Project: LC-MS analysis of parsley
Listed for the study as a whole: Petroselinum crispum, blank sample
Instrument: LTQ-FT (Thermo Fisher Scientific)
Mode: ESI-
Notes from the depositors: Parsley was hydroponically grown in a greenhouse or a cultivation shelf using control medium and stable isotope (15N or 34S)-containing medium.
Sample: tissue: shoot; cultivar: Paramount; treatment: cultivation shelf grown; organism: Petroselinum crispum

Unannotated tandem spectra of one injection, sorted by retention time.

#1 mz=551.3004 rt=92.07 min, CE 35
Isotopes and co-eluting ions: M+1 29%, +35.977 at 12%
413.143 70
431.369 999
491.362 54
533.285 94

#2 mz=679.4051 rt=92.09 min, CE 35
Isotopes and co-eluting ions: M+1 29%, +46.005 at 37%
211.200 463
235.189 73
249.167 490
429.220 358
443.142 66
447.358 440
593.401 74
607.539 72
625.459 104
635.221 999

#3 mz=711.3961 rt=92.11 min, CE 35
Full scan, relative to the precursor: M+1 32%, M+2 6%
249.175 89
279.257 41
324.657 102
433.456 54
588.671 95
665.193 999

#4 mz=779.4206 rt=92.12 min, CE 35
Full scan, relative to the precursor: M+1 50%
475.183 41
482.993 93
490.450 66
556.167 46
580.472 57
715.370 86
733.510 999
760.494 62
761.537 151
763.520 61

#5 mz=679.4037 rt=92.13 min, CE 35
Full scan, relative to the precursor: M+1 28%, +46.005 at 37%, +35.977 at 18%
211.237 508
429.240 224
447.254 111
607.845 43
635.282 999
661.442 58
663.448 65

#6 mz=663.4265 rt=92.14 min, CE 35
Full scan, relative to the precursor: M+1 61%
448.743 215
484.398 212
502.077 182
524.241 164
542.336 442
560.256 999
600.470 416
617.908 348
618.638 194
646.507 295

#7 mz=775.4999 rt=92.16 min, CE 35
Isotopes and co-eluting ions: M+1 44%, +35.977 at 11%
287.274 122
291.334 61
413.421 323
431.338 201
487.369 899
505.344 999
507.278 44
539.545 43
729.467 126
757.665 116

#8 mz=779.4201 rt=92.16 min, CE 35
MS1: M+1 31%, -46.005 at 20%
249.243 92
449.425 58
469.253 68
490.379 68
501.313 79
571.397 65
715.918 87
732.780 67
733.414 999
761.608 205

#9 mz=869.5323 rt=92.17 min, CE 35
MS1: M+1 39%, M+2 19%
374.121 654
379.167 538
397.459 766
591.275 599
609.092 490
675.038 999
823.399 772
842.533 502
851.157 891
851.808 830

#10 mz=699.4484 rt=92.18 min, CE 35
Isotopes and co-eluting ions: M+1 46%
535.622 54
553.517 999

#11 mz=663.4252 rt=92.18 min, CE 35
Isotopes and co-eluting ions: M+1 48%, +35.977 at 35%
294.359 110
352.179 164
411.945 118
502.375 161
560.251 999
602.063 176
602.753 232
617.988 441
618.822 155
646.224 137

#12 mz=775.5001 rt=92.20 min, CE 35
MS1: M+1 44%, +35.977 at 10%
413.376 433
431.464 319
487.441 999
505.427 850
521.368 44
739.579 45
757.518 96

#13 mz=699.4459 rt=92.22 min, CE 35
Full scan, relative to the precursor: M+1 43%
535.573 49
553.587 999

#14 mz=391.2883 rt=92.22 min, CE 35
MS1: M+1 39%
327.360 50
337.121 70
344.657 86
345.335 999
373.333 331

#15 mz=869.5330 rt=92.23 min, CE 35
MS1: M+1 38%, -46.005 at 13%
434.340 439
591.460 262
609.201 229
675.142 500
764.454 575
769.687 388
822.307 303
823.464 513
851.647 999
852.695 271

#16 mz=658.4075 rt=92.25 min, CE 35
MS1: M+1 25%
201.255 802
277.289 999
422.424 63
474.376 314
488.477 51
578.209 46
594.940 161
620.048 91
622.052 62
640.228 152

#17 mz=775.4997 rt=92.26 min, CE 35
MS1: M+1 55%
413.372 648
414.335 206
431.187 384
432.315 371
487.360 999
488.379 837
505.306 933
506.337 599
730.508 129
758.574 96

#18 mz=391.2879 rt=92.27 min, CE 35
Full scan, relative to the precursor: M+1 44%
276.137 56
309.286 63
327.382 215
337.379 59
345.277 999
373.307 364

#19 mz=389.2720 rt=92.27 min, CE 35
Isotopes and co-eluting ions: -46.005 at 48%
371.332 999
372.392 174
373.325 125

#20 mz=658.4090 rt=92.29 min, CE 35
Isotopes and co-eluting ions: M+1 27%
201.226 999
277.299 655
380.228 56
398.286 97
474.339 519
574.460 61
612.296 72
614.381 62
640.140 177

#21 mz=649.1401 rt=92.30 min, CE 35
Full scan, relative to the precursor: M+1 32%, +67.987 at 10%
281.788 42
405.441 46
595.046 185
603.476 104
605.278 999
630.739 52

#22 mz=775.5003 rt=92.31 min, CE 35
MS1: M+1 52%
287.358 68
413.265 472
414.343 131
431.270 228
432.423 78
487.431 999
488.521 321
505.342 830
506.438 692
758.548 101

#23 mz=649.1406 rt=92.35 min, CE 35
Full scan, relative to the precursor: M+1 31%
281.256 57
299.065 47
408.419 99
423.195 102
447.661 48
575.180 62
581.249 68
605.229 999
630.705 113
631.590 87

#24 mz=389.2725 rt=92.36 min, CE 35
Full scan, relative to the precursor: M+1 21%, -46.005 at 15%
343.082 40
371.296 999
372.342 151
373.341 125

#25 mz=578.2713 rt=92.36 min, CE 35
225.033 999
227.097 166
243.092 90
299.003 489
300.317 185
432.735 115
491.516 112
493.740 138
531.786 109
560.390 184

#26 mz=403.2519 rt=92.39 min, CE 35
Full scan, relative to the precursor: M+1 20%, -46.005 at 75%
153.033 128
285.070 73
323.220 75
339.227 92
343.348 73
356.764 175
359.221 95
385.198 999
386.476 94
387.416 577

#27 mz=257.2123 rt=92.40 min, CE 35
143.142 127
171.083 192
173.083 401
194.973 130
211.219 410
213.120 128
215.209 186
226.756 170
236.917 163
239.134 999

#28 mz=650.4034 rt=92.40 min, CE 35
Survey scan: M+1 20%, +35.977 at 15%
215.208 915
452.459 321
543.155 150
574.502 114
590.936 111
604.077 160
606.316 999
614.583 101
623.303 309
632.601 123

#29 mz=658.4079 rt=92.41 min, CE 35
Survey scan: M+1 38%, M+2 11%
201.092 999
202.071 199
278.270 635
295.110 115
456.150 189
474.329 300
493.561 103
613.218 299
615.610 264
641.356 593

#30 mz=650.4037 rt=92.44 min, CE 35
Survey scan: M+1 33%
215.122 999
452.442 500
535.343 73
603.935 90
606.276 644
622.402 123
623.438 208
631.666 61
636.704 58
642.011 126

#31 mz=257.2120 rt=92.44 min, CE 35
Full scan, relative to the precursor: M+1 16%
92.874 82
172.928 262
195.162 202
197.117 67
199.026 59
211.251 231
213.088 594
238.974 999
241.117 66
242.272 170

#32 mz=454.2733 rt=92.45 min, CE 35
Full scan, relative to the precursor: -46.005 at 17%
407.379 156
408.441 999
435.291 42
436.104 60

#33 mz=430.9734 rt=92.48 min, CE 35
168.979 999
267.300 124
269.132 696
280.982 383
299.177 129
384.236 114
385.226 375
386.854 125
412.220 322
413.288 512

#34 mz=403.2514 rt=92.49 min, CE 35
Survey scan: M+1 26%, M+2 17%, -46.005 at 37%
259.987 77
313.181 81
319.671 99
339.343 199
357.044 310
359.117 168
367.240 123
385.231 999
385.913 141
397.391 83

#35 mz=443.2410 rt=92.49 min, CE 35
179.018 181
189.188 254
279.161 205
292.982 484
353.433 310
376.257 133
389.360 272
405.092 247
407.203 261
425.292 999

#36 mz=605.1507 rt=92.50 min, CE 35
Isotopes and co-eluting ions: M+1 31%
269.098 999
443.180 62
473.216 308
545.197 272
563.344 614
587.523 71

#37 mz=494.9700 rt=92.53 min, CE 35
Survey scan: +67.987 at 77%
431.057 999

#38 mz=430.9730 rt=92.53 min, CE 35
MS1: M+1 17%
144.950 336
169.049 999
268.143 285
269.189 252
281.089 965
299.029 274
385.189 379
386.690 229
410.952 514
412.783 411

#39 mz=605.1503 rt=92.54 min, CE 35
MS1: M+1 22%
269.103 999
311.217 69
443.105 41
473.283 369
545.315 451
563.286 745
587.365 109

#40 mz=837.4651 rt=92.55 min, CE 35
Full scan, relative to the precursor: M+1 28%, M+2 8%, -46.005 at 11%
252.899 673
260.951 417
485.061 353
514.575 718
674.713 378
677.709 432
707.054 999
790.875 500
791.498 787
818.840 660

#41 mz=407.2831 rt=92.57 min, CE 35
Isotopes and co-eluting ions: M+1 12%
343.346 70
389.370 999

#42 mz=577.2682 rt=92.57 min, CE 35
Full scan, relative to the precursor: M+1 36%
207.101 197
225.076 960
299.105 999
317.144 94
405.398 86
493.015 183
509.450 100
515.590 93
559.304 155
560.326 104

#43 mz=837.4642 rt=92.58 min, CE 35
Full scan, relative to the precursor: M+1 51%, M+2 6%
323.384 155
567.587 203
668.481 212
675.435 200
704.624 188
787.442 217
790.823 999
791.717 813
800.874 265
819.656 746

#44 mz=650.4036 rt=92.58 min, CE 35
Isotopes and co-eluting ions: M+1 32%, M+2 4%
215.156 999
216.201 414
247.265 117
452.352 426
453.325 242
565.419 123
597.111 118
607.343 176
622.394 249
624.014 144

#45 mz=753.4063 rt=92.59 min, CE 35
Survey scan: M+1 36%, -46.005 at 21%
277.277 477
480.512 125
481.475 41
513.287 163
571.392 74
685.871 43
706.882 52
707.537 999
717.400 59

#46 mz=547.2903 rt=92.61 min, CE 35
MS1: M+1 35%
179.033 310
249.291 403
311.242 417
465.222 300
473.402 260
493.553 307
501.373 504
503.011 337
511.362 275
529.499 999

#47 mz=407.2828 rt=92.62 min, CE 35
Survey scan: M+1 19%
343.412 89
389.403 999

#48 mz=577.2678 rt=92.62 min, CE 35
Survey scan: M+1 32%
207.000 179
225.006 999
242.998 73
277.257 80
299.167 520
341.078 98
512.815 75
520.502 95
533.586 89
559.190 368

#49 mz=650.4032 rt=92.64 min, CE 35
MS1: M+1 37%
215.162 999
216.074 324
255.213 586
256.310 317
452.483 254
453.460 179
605.391 257
607.410 128
622.690 141
623.476 154

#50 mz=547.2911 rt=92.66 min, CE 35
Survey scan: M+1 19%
249.196 999
295.362 169
387.417 163
433.459 145
449.548 524
463.448 275
485.227 177
491.722 808
501.248 659
529.409 228

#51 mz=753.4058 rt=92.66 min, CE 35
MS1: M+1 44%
252.987 51
277.212 539
480.262 108
513.102 123
641.145 62
689.590 69
693.596 57
699.123 67
707.447 999

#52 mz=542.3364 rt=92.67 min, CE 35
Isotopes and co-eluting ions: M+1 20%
480.558 133
481.421 158
482.458 999

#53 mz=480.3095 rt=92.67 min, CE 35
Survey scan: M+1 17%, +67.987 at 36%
255.312 999

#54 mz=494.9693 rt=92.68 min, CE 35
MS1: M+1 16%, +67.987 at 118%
431.120 999
476.316 50

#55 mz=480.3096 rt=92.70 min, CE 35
255.284 999

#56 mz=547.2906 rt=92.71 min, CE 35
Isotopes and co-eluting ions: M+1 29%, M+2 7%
463.799 267
486.342 94
492.449 192
502.173 477
503.083 350
504.282 999
507.362 264
518.436 64
519.708 81
530.316 92

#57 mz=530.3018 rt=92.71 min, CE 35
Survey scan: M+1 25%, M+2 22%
273.089 46
443.761 76
479.867 145
480.489 999
512.860 87

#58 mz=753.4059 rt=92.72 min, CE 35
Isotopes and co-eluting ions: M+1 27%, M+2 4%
327.223 62
429.371 82
481.308 98
512.958 118
514.115 119
546.970 56
636.543 77
686.521 84
707.789 142
708.612 999

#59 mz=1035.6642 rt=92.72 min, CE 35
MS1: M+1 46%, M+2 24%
538.939 251
704.206 570
805.329 122
835.537 469
838.599 96
847.721 868
929.094 999
948.292 169
950.859 260
1003.554 159

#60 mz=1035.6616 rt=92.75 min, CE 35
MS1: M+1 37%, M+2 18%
703.876 987
770.660 453
783.580 762
792.636 999
820.224 603
889.726 708
947.468 401
980.484 549
991.258 846
1019.592 789

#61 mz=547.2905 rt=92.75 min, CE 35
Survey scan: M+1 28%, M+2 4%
249.113 77
253.117 56
274.344 64
456.424 93
476.426 103
502.213 363
504.126 999
512.296 313
529.597 103
530.537 129

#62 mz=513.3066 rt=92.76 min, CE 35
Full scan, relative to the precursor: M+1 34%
188.141 108
347.422 70
369.871 109
396.852 102
418.311 101
467.376 999
470.431 62
481.456 157
495.097 243
495.896 277

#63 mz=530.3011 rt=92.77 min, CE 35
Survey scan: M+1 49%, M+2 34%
446.046 45
480.247 999
486.286 125
494.370 65
511.808 109
512.473 71

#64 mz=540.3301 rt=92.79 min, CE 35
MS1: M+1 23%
480.346 999

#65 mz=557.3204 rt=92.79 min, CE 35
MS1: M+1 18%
345.108 116
431.233 147
471.418 128
480.290 999
489.482 117
513.107 698
513.877 105
521.308 111
538.577 143
539.546 331

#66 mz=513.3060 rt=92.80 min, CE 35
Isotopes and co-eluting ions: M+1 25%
275.225 186
401.179 600
425.737 272
433.367 244
453.253 155
467.411 999
477.360 158
481.371 400
495.546 720
497.522 291

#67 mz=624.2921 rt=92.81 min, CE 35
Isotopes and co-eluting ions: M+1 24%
295.299 137
503.129 174
507.222 151
540.164 999
540.799 167
588.597 247
592.490 215
593.626 159
606.015 579
609.649 152

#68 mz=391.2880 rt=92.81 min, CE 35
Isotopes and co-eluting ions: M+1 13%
327.333 146
337.218 57
345.249 999
372.433 51
373.366 348
375.383 44

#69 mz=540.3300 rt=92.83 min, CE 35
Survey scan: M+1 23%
480.385 999

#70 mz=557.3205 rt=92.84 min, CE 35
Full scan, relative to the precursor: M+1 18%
261.071 101
286.027 90
347.138 92
359.063 93
479.356 118
480.458 310
511.231 124
513.311 999
539.122 205
539.784 103

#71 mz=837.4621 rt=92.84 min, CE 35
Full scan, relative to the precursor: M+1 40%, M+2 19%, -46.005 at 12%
404.137 210
454.184 350
564.193 644
613.076 376
658.038 295
663.496 204
767.207 285
792.530 999
821.181 411
834.244 223

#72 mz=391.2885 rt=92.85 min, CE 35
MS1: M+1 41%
276.130 55
327.293 165
337.309 60
345.232 999
373.402 409

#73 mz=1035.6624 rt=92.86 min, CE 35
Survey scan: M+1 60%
343.276 828
695.370 386
839.296 630
982.559 605
990.034 196
992.849 999
997.984 265
1017.752 700
1018.501 749
1029.205 596

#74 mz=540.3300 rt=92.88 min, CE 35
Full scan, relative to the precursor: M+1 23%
480.516 216
481.385 999

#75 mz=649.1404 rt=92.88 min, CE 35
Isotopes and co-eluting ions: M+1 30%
605.281 999

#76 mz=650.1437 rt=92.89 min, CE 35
215.172 999
452.382 383
603.424 41
604.165 47
605.804 58
606.444 325

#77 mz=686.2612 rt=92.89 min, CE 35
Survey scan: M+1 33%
416.849 148
424.231 99
529.508 113
625.791 171
626.514 275
639.870 444
640.669 999
654.027 264
668.381 271
669.271 101

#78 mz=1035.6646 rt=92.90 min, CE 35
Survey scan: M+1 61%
677.588 390
705.945 405
707.048 360
725.347 999
766.222 401
814.645 370
843.107 596
953.494 229
988.473 320
1018.545 835

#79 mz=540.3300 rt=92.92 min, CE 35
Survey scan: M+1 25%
481.368 999

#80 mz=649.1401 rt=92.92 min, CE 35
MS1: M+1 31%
593.683 71
605.197 999
630.321 51

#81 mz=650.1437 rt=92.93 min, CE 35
215.090 999
255.319 656
452.292 364
594.279 47
603.210 51
604.516 42
606.270 281
631.671 103
632.394 57

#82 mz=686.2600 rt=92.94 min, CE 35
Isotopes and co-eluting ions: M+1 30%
255.289 293
308.067 525
475.493 254
491.426 226
559.668 297
612.210 332
640.387 999
641.083 343
654.435 233
668.169 457

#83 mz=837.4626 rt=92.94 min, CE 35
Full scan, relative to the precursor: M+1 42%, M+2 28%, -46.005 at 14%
248.846 242
269.168 314
379.251 258
577.334 155
743.425 178
747.191 182
753.574 359
774.828 253
793.555 999
820.430 813

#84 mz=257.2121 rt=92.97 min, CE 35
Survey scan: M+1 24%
150.994 47
198.894 59
211.225 405
213.168 310
239.084 999

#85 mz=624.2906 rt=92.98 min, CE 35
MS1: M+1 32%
311.297 149
398.212 110
443.401 95
480.544 192
540.254 999
564.310 111
568.089 133
591.314 121
605.576 217
606.655 229

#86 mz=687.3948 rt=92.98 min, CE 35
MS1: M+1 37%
353.175 47
407.464 53
487.296 87
555.294 46
594.867 69
613.165 44
641.106 999
641.837 70
643.405 99
669.522 50

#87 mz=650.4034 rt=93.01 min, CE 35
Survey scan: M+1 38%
215.111 999
452.408 346
587.678 41
606.223 466
623.452 95
632.314 43

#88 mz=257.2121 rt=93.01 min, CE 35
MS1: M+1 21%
155.042 110
162.998 46
173.043 48
177.009 233
185.155 52
195.033 77
211.179 303
213.270 422
239.136 999
240.033 219

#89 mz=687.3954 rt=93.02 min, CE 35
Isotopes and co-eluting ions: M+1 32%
251.198 186
317.220 43
407.203 83
410.463 51
597.154 70
641.169 999

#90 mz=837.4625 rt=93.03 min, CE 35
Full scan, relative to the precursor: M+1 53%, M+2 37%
323.299 188
504.304 90
508.061 185
541.412 326
595.064 105
764.482 78
791.593 999
792.456 481
802.602 149
819.747 263

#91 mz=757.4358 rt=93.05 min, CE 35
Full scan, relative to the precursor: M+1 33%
252.752 236
447.071 211
679.339 999
694.612 278
711.974 168
712.897 169
715.653 182
729.684 200
738.376 166
739.501 254

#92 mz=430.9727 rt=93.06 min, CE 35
144.997 617
169.009 245
281.146 999
295.240 299
385.125 307
387.306 158
395.306 112
411.036 128
412.326 485
413.297 399

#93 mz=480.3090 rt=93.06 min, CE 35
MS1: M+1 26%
255.253 999
256.300 256

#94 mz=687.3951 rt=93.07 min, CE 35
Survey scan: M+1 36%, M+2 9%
252.270 237
466.724 47
488.580 132
560.141 53
581.115 681
641.802 999
642.433 403
643.172 63
669.381 73
678.976 49

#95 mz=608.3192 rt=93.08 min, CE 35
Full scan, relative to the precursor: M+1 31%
249.303 999
291.092 351
311.986 577
404.964 376
530.350 638
548.438 454
561.373 381
572.517 298
590.903 365
605.661 330

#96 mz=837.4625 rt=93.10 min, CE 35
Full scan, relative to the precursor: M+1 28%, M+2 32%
239.269 148
305.303 454
323.187 446
451.182 718
523.256 118
537.572 109
541.398 357
765.390 109
773.343 125
791.345 999

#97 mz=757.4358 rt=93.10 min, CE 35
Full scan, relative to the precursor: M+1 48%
217.149 170
233.175 148
465.298 163
499.434 174
660.623 145
679.247 999
702.150 178
728.254 154
736.920 196
739.341 454

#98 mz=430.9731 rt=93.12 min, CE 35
145.003 598
168.910 815
269.045 293
281.041 999
327.096 125
339.229 225
342.341 163
370.963 168
385.176 547
412.721 574

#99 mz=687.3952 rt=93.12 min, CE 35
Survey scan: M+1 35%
581.227 216
641.877 999
642.651 115
646.382 43

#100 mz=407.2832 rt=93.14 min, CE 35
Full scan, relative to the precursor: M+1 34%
343.423 99
389.314 999

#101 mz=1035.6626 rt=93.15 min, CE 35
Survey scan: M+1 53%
542.072 542
707.630 837
736.998 999
917.661 321
969.057 311
993.380 174
995.150 620

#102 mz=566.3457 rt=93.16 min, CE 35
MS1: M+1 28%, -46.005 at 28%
506.405 999
547.814 82

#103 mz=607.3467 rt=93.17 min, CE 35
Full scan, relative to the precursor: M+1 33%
249.271 999
269.004 188
290.966 517
320.929 352
351.132 334
533.369 191
547.523 545
560.972 283
570.357 294
588.606 256

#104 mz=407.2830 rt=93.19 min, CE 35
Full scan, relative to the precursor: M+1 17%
343.340 127
389.334 999

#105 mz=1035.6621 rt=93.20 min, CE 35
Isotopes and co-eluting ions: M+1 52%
496.022 530
591.325 519
693.553 428
951.513 816
963.797 480
975.623 231
985.910 540
991.018 470
1009.711 999
1018.759 860

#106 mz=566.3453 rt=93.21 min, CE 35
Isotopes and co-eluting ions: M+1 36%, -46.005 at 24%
506.447 999
520.601 69

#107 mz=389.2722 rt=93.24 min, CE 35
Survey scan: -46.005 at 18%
371.324 999
372.367 138
373.414 111

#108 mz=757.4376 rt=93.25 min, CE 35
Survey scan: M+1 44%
225.230 205
227.260 206
420.149 198
600.447 299
622.521 261
631.335 327
642.324 253
680.267 987
712.471 678
740.483 999

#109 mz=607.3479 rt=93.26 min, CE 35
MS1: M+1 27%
249.262 519
269.013 843
271.129 345
291.308 669
448.831 296
507.679 272
550.505 363
565.127 999
567.265 250
589.626 296

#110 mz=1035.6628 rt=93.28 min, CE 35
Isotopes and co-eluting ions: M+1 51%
541.290 196
687.937 326
704.840 205
765.856 361
919.837 425
973.349 154
975.956 342
1018.091 999

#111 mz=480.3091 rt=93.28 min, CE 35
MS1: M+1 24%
255.266 999

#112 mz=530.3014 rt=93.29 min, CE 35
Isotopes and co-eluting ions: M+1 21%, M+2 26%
480.310 999
512.564 55
513.469 55

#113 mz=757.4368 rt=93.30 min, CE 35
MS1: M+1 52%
331.201 470
426.148 297
487.181 165
488.464 135
619.605 121
680.324 999
702.318 121
711.739 719
712.704 766
740.472 248

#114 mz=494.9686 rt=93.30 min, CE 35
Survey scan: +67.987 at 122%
431.105 999
476.579 77
477.370 71

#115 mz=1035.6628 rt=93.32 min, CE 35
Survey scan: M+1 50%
597.378 345
687.789 115
704.586 191
705.600 323
946.282 169
972.597 406
991.668 999
993.774 136
1003.584 248
1017.013 590

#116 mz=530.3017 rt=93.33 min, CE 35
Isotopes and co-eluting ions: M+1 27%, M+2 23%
480.379 999
494.441 62
512.444 111
513.660 55

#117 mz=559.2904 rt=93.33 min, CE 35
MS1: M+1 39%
163.106 99
251.223 999
452.467 92
482.577 86
491.591 87
513.108 135
513.991 164
515.470 117
521.337 84
541.504 116

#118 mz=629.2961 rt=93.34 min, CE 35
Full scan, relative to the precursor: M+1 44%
273.068 264
308.883 334
480.283 730
514.302 291
553.487 486
571.383 256
583.413 226
595.408 237
610.841 999
611.657 674
